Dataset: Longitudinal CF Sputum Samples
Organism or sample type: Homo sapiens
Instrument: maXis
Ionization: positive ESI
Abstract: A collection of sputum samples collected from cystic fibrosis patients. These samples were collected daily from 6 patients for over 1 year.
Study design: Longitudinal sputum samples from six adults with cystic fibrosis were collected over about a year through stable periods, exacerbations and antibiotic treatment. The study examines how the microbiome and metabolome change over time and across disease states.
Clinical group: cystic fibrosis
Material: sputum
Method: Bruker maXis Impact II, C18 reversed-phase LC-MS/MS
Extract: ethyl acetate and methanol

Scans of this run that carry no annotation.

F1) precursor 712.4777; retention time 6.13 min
(96.080 : 4) (104.052 : 4) (110.072 : 4) (126.086 : 4) (189.161 : 4)
(250.252 : 6) (280.261 : 100) (281.265 : 28) (298.270 : 14) (299.297 : 13)
(300.293 : 4) (437.193 : 21) (438.190 : 10) (440.239 : 4)

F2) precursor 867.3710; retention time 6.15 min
(104.103 : 4) (137.061 : 3) (276.129 : 4) (311.256 : 4) (437.190 : 5)
(453.165 : 100) (454.174 : 26) (455.165 : 17) (456.166 : 5) (605.554 : 6)
(672.323 : 3) (725.664 : 3) (786.161 : 3) (849.981 : 4)

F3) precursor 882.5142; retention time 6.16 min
(184.073 : 11) (185.073 : 6) (204.077 : 5) (299.146 : 6) (437.187 : 6)
(450.292 : 5) (468.306 : 100) (469.307 : 28) (490.296 : 5) (604.834 : 6)
(624.325 : 5) (771.720 : 6) (793.088 : 5) (852.621 : 6)

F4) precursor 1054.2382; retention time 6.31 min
(148.078 : 7) (203.103 : 5) (223.091 : 5) (314.142 : 5) (358.169 : 100)
(390.761 : 5) (394.214 : 5) (471.258 : 8) (605.538 : 5) (636.205 : 6)
(753.032 : 5) (967.845 : 7) (992.699 : 5) (1054.235 : 18)

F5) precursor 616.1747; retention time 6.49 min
(104.103 : 8) (120.080 : 9) (129.101 : 12) (229.103 : 8) (248.072 : 8)
(267.187 : 8) (282.279 : 11) (506.789 : 10) (543.959 : 9) (554.827 : 9)
(557.154 : 14) (558.177 : 8) (609.321 : 12) (616.176 : 100)

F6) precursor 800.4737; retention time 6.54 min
(184.075 : 8) (185.073 : 2) (252.265 : 4) (282.278 : 100) (283.282 : 14)
(300.289 : 13) (301.295 : 5) (361.272 : 3) (502.288 : 2)

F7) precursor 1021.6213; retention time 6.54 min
(105.109 : 10) (472.114 : 10) (520.337 : 64) (520.391 : 9) (521.340 : 18)
(523.172 : 100) (524.168 : 21) (524.291 : 9) (541.168 : 12) (542.318 : 16)
(543.311 : 10) (706.055 : 10) (761.634 : 11) (824.941 : 9)

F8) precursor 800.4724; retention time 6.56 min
(184.073 : 5) (252.271 : 4) (282.278 : 100) (283.280 : 21) (284.284 : 2)
(300.289 : 11) (301.294 : 7)

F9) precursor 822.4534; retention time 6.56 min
(184.073 : 16) (282.275 : 5) (284.283 : 5) (321.239 : 12) (322.270 : 100)
(323.273 : 17) (324.274 : 7) (340.167 : 5) (363.300 : 5) (520.340 : 9)
(521.338 : 5) (523.177 : 8) (527.153 : 5) (676.211 : 5)

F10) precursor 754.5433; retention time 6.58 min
(87.053 : 3) (147.111 : 4) (242.183 : 2) (260.192 : 6) (268.227 : 5)
(269.227 : 2) (361.268 : 2) (382.267 : 24) (383.272 : 7) (467.360 : 8)
(495.349 : 13) (496.350 : 3) (608.440 : 3) (754.541 : 100)

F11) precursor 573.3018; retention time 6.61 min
(86.094 : 8) (124.999 : 9) (125.131 : 6) (155.019 : 6) (184.071 : 100)
(185.075 : 9) (198.979 : 5) (265.052 : 6) (313.274 : 70) (314.276 : 13)
(335.071 : 5) (385.276 : 7) (386.271 : 5) (479.201 : 5)

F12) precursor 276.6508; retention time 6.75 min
(86.095 : 13) (104.105 : 34) (112.991 : 22) (149.011 : 18) (154.941 : 13)
(172.951 : 16) (174.979 : 10) (184.072 : 100) (198.967 : 12) (216.976 : 32)
(228.976 : 26) (240.096 : 11) (240.114 : 11) (246.979 : 10)

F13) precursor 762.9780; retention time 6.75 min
(104.107 : 30) (105.112 : 5) (184.072 : 47) (459.252 : 7) (478.316 : 5)
(496.350 : 11) (515.309 : 9) (515.813 : 16) (516.304 : 6) (516.805 : 6)
(518.319 : 80) (519.316 : 10) (760.585 : 38) (762.974 : 100)

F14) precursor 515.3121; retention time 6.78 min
(104.105 : 25) (146.980 : 3) (313.277 : 6) (339.293 : 3) (359.181 : 4)
(459.246 : 100) (459.312 : 2) (460.252 : 9) (478.322 : 6) (485.777 : 5)
(515.316 : 11)

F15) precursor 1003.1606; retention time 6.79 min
(229.161 : 6) (295.163 : 5) (339.288 : 22) (480.310 : 27) (481.306 : 9)
(496.340 : 11) (518.326 : 15) (519.325 : 12) (520.322 : 14) (522.352 : 100)
(523.356 : 56) (524.360 : 8) (544.324 : 5) (611.010 : 6)

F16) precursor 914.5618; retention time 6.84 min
(184.073 : 100) (184.123 : 5) (324.227 : 5) (337.151 : 42) (339.288 : 7)
(353.219 : 5) (393.221 : 6) (394.214 : 5) (397.276 : 5) (463.232 : 6)
(518.322 : 15) (522.354 : 75) (523.354 : 30) (894.494 : 6)

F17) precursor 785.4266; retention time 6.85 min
(172.037 : 2) (184.073 : 37) (185.075 : 3) (190.049 : 7) (337.153 : 100)
(338.155 : 22) (393.215 : 10) (394.216 : 5) (603.525 : 3)

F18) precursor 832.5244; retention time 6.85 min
(169.091 : 3) (184.072 : 4) (190.051 : 4) (337.153 : 100) (337.230 : 3)
(338.159 : 25) (385.274 : 3) (393.216 : 25) (394.218 : 7) (397.270 : 5)
(415.195 : 5) (440.314 : 13) (518.309 : 3) (719.050 : 3)

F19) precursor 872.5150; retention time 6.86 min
(104.106 : 4) (190.047 : 5) (329.181 : 3) (337.154 : 100) (338.156 : 26)
(339.159 : 5) (339.293 : 13) (340.288 : 3) (393.218 : 33) (394.215 : 4)
(462.291 : 4) (480.305 : 14) (482.359 : 35) (483.358 : 7)

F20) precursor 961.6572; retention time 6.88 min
(104.105 : 8) (184.074 : 4) (339.291 : 9) (340.290 : 2) (462.294 : 5)
(480.305 : 21) (481.313 : 7) (482.360 : 100) (483.364 : 22) (484.371 : 3)
(504.346 : 3) (522.353 : 53) (523.356 : 14) (524.354 : 2)

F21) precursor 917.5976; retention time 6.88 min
(104.105 : 7) (266.282 : 2) (339.289 : 23) (340.292 : 5) (438.295 : 30)
(439.297 : 6) (440.312 : 3) (462.295 : 12) (463.301 : 4) (480.307 : 50)
(481.312 : 13) (482.359 : 100) (483.362 : 19) (522.356 : 2)

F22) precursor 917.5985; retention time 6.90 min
(104.107 : 5) (339.288 : 13) (340.290 : 2) (419.248 : 3) (420.290 : 2)
(438.297 : 14) (439.301 : 4) (462.295 : 8) (480.308 : 29) (481.309 : 7)
(482.360 : 100) (483.364 : 18) (484.371 : 3) (522.353 : 5)

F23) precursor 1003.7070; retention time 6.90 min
(104.106 : 13) (184.072 : 4) (480.345 : 10) (482.358 : 100) (483.365 : 32)
(484.364 : 6) (504.345 : 5) (522.354 : 95) (523.360 : 29) (524.358 : 7)
(544.336 : 4) (585.452 : 2) (1001.693 : 5) (1003.706 : 45)

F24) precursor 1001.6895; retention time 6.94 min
(104.107 : 5) (184.072 : 8) (185.075 : 4) (480.347 : 32) (481.346 : 11)
(482.357 : 16) (483.355 : 4) (502.325 : 4) (504.340 : 5) (522.355 : 100)
(523.358 : 23) (544.337 : 3) (545.336 : 4) (1001.693 : 23)

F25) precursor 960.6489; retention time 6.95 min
(184.075 : 6) (339.289 : 7) (438.305 : 6) (462.297 : 7) (480.342 : 100)
(481.354 : 18) (482.364 : 34) (483.360 : 13) (502.318 : 9) (522.354 : 85)
(523.359 : 31) (524.358 : 16) (544.325 : 11) (545.336 : 6)

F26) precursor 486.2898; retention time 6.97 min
(81.068 : 4) (95.088 : 4) (98.984 : 11) (104.109 : 7) (155.009 : 20)
(173.023 : 7) (184.069 : 6) (185.077 : 7) (239.240 : 10) (313.272 : 100)
(314.278 : 24) (315.279 : 7) (365.299 : 7) (445.265 : 12)

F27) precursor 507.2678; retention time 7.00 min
(86.066 : 3) (86.097 : 12) (104.105 : 38) (124.997 : 4) (125.098 : 3)
(176.990 : 5) (184.073 : 100) (185.072 : 4) (194.999 : 4) (269.040 : 4)
(313.273 : 9) (339.288 : 10) (449.233 : 3) (492.334 : 5)

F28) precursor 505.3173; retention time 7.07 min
(86.097 : 5) (104.106 : 100) (124.998 : 7) (181.026 : 4) (184.072 : 45)
(240.099 : 4) (365.304 : 6) (459.219 : 3)

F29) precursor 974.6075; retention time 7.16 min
(292.301 : 7) (365.298 : 5) (367.294 : 5) (368.298 : 7) (446.304 : 17)
(464.308 : 100) (465.315 : 42) (466.320 : 7) (508.377 : 20) (509.374 : 7)
(635.359 : 4) (667.401 : 5) (676.841 : 5) (750.222 : 5)

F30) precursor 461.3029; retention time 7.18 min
(98.982 : 6) (116.015 : 13) (162.020 : 10) (185.077 : 7) (208.201 : 8)
(254.284 : 9) (292.301 : 100) (293.297 : 7) (310.310 : 27) (312.271 : 22)
(313.265 : 6) (313.286 : 7) (390.280 : 6) (398.271 : 8)

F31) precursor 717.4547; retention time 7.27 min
(184.072 : 100) (185.077 : 5) (268.226 : 38) (269.236 : 6) (275.110 : 5)
(382.270 : 26) (450.331 : 9) (467.361 : 25) (468.349 : 6) (495.354 : 16)
(526.273 : 6) (577.513 : 7) (688.296 : 5) (699.389 : 5)

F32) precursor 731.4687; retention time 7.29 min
(87.054 : 12) (184.072 : 86) (200.139 : 18) (237.121 : 21) (268.226 : 42)
(337.270 : 26) (339.289 : 12) (382.269 : 100) (383.273 : 16) (450.334 : 16)
(467.356 : 37) (468.365 : 15) (495.352 : 49) (496.354 : 15)

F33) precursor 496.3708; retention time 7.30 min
(87.098 : 7) (98.979 : 6) (104.106 : 16) (124.997 : 12) (135.006 : 10)
(163.020 : 6) (184.072 : 100) (184.120 : 8) (239.228 : 9) (253.140 : 7)
(374.209 : 6) (393.296 : 9) (414.968 : 6) (436.217 : 6)

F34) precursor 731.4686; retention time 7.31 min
(184.072 : 100) (200.136 : 6) (237.120 : 8) (268.226 : 37) (269.228 : 7)
(337.270 : 13) (339.288 : 10) (341.303 : 6) (382.270 : 38) (383.269 : 13)
(450.328 : 9) (467.357 : 15) (468.362 : 8) (495.355 : 11)

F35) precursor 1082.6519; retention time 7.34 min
(86.096 : 3) (216.063 : 3) (340.302 : 2) (341.305 : 29) (342.316 : 5)
(421.270 : 3) (464.310 : 16) (465.311 : 3) (482.325 : 100) (483.328 : 23)
(484.324 : 5) (504.293 : 6) (769.594 : 2) (1047.578 : 3)

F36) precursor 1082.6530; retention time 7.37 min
(341.302 : 20) (341.355 : 4) (342.305 : 4) (364.259 : 4) (464.310 : 19)
(482.324 : 100) (483.326 : 42) (504.306 : 15) (505.314 : 6) (524.363 : 6)
(546.350 : 5) (782.562 : 10) (783.587 : 4) (784.651 : 4)

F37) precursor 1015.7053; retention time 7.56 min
(104.107 : 4) (184.074 : 5) (466.318 : 6) (488.303 : 3) (493.237 : 2)
(510.386 : 10) (546.352 : 2) (548.292 : 13) (550.387 : 100) (551.391 : 24)
(552.381 : 9) (553.397 : 3) (578.518 : 2) (671.348 : 2)

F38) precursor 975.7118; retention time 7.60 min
(104.106 : 6) (466.332 : 5) (508.374 : 36) (509.376 : 10) (510.295 : 9)
(510.389 : 100) (511.283 : 2) (511.392 : 27) (512.396 : 4)

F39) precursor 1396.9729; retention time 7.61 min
(198.066 : 7) (466.328 : 100) (467.328 : 39) (467.367 : 11) (468.332 : 7)
(488.321 : 7) (508.378 : 11) (509.377 : 6) (510.390 : 25) (530.362 : 6)
(532.388 : 5) (746.604 : 6) (931.654 : 24) (931.721 : 5)

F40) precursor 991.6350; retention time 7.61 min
(104.104 : 13) (294.320 : 11) (392.285 : 13) (466.325 : 100) (467.337 : 28)
(471.296 : 11) (508.383 : 19) (510.402 : 15) (511.387 : 11) (524.370 : 25)
(526.313 : 17) (527.312 : 19) (530.352 : 27) (532.368 : 11)

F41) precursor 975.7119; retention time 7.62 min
(205.093 : 4) (263.061 : 6) (428.129 : 4) (445.267 : 6) (466.329 : 12)
(508.371 : 92) (509.374 : 40) (510.289 : 19) (510.387 : 100) (511.397 : 37)
(512.296 : 5) (512.394 : 9) (532.369 : 6) (898.991 : 5)

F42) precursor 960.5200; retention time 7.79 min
(120.080 : 48) (237.124 : 100) (238.124 : 14) (319.145 : 20) (546.271 : 15)
(650.814 : 13) (683.315 : 29) (742.391 : 17) (792.933 : 13) (889.999 : 13)
(890.482 : 24) (890.999 : 13) (930.835 : 15) (956.036 : 19)

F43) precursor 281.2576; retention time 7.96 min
(77.013 : 12) (98.048 : 10) (111.054 : 8) (154.944 : 8) (182.975 : 6)
(185.048 : 6) (185.067 : 7) (227.199 : 5) (281.257 : 100)

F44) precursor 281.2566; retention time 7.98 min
(98.049 : 8) (111.056 : 34) (122.100 : 6) (126.963 : 10) (138.125 : 8)
(169.137 : 8) (172.945 : 8) (196.056 : 6) (211.175 : 6) (221.096 : 9)
(236.119 : 7) (281.254 : 100)

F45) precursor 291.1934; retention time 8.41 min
(103.052 : 9) (118.040 : 12) (129.028 : 3) (133.065 : 100) (133.126 : 5)
(134.066 : 9) (161.058 : 66) (207.027 : 4) (211.092 : 4) (214.941 : 5)
(245.208 : 4)

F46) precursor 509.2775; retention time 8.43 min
(127.033 : 3) (164.084 : 3) (184.071 : 3) (336.318 : 3) (377.184 : 3)
(398.163 : 2) (453.216 : 10) (454.215 : 4) (454.249 : 3) (456.438 : 2)
(465.210 : 3) (506.234 : 3) (506.339 : 2) (509.279 : 100)

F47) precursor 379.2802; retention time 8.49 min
(105.032 : 14) (176.059 : 3) (177.070 : 4) (178.076 : 3) (203.071 : 8)
(204.080 : 43) (205.084 : 3) (222.088 : 4) (232.075 : 100) (233.077 : 14)
(234.082 : 3) (250.085 : 19) (251.087 : 4)

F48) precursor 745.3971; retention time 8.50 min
(184.073 : 100) (185.075 : 5) (250.086 : 2) (272.067 : 6) (384.192 : 60)
(385.195 : 14) (386.202 : 2) (402.200 : 3) (603.536 : 3) (605.546 : 3)

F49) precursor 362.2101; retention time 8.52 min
(105.034 : 29) (140.984 : 7) (152.981 : 5) (176.065 : 8) (177.067 : 16)
(181.062 : 6) (203.071 : 13) (204.077 : 50) (205.083 : 11) (225.041 : 6)
(232.074 : 100) (233.079 : 9) (250.086 : 8) (251.093 : 5)

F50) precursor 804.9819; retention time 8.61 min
(184.073 : 100) (223.106 : 24) (337.271 : 10) (385.277 : 31) (419.307 : 10)
(420.320 : 13) (605.552 : 16) (606.549 : 14) (661.594 : 17) (713.461 : 9)
(749.504 : 30) (800.664 : 10) (801.663 : 16) (802.668 : 78)

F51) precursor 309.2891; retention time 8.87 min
(85.038 : 7) (95.090 : 6) (97.038 : 7) (98.047 : 13) (108.085 : 6)
(109.098 : 5) (111.054 : 4) (121.099 : 5) (167.095 : 6) (211.180 : 5)
(223.176 : 5) (239.205 : 6) (268.240 : 5) (309.288 : 100)

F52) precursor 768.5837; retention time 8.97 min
(146.981 : 6) (184.072 : 100) (185.076 : 4) (563.537 : 4) (583.504 : 3)
(627.537 : 4) (707.500 : 9) (708.499 : 6) (709.510 : 13) (710.519 : 5)
(766.570 : 8) (768.584 : 12)

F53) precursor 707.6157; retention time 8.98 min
(184.072 : 100) (185.079 : 8) (189.959 : 7) (247.243 : 7) (283.178 : 8)
(340.296 : 10) (365.300 : 61) (366.302 : 18) (371.186 : 9) (377.241 : 20)
(378.253 : 8) (449.333 : 7) (563.551 : 12) (564.542 : 13)

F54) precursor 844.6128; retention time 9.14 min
(146.983 : 5) (164.993 : 6) (184.073 : 100) (189.001 : 5) (215.129 : 6)
(285.218 : 5) (341.313 : 6) (641.587 : 10) (655.575 : 5) (785.542 : 13)
(787.569 : 8) (788.583 : 7) (789.587 : 5) (844.618 : 14)

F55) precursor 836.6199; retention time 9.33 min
(110.103 : 8) (146.979 : 10) (184.072 : 100) (577.510 : 11) (577.550 : 12)
(649.525 : 10) (651.552 : 14) (652.530 : 16) (652.591 : 10) (653.545 : 17)
(655.583 : 10) (777.536 : 12) (834.595 : 16) (836.614 : 23)

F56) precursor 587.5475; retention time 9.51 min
(104.108 : 3) (123.078 : 4) (125.004 : 4) (184.074 : 12) (240.087 : 3)
(250.226 : 4) (252.125 : 4) (283.154 : 5) (285.021 : 4) (359.226 : 4)
(515.400 : 3) (527.346 : 3) (529.364 : 11) (587.547 : 100)

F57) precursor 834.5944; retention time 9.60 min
(184.072 : 63) (185.079 : 14) (236.237 : 31) (264.269 : 68) (282.281 : 13)
(474.465 : 20) (475.475 : 10) (492.475 : 100) (493.481 : 33) (494.486 : 10)
(653.543 : 13) (816.582 : 25) (817.595 : 9) (834.599 : 12)

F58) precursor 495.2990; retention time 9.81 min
(95.088 : 7) (119.088 : 6) (123.077 : 6) (157.010 : 6) (193.057 : 7)
(208.205 : 7) (250.065 : 8) (265.144 : 6) (304.298 : 6) (363.198 : 5)
(366.219 : 7) (404.317 : 5) (492.408 : 9) (495.302 : 100)

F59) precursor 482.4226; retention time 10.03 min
(114.004 : 52) (121.101 : 34) (165.083 : 43) (168.053 : 52) (170.057 : 100)
(184.083 : 35) (221.111 : 31) (283.193 : 34) (326.292 : 39) (338.275 : 45)
(339.292 : 91) (352.227 : 35) (435.293 : 33) (482.419 : 98)

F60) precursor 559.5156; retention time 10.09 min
(186.046 : 2) (193.117 : 2) (223.937 : 2) (255.140 : 2) (267.206 : 1)
(279.121 : 2) (310.317 : 2) (364.306 : 2) (500.293 : 1) (544.281 : 2)
(557.440 : 3) (559.518 : 100)
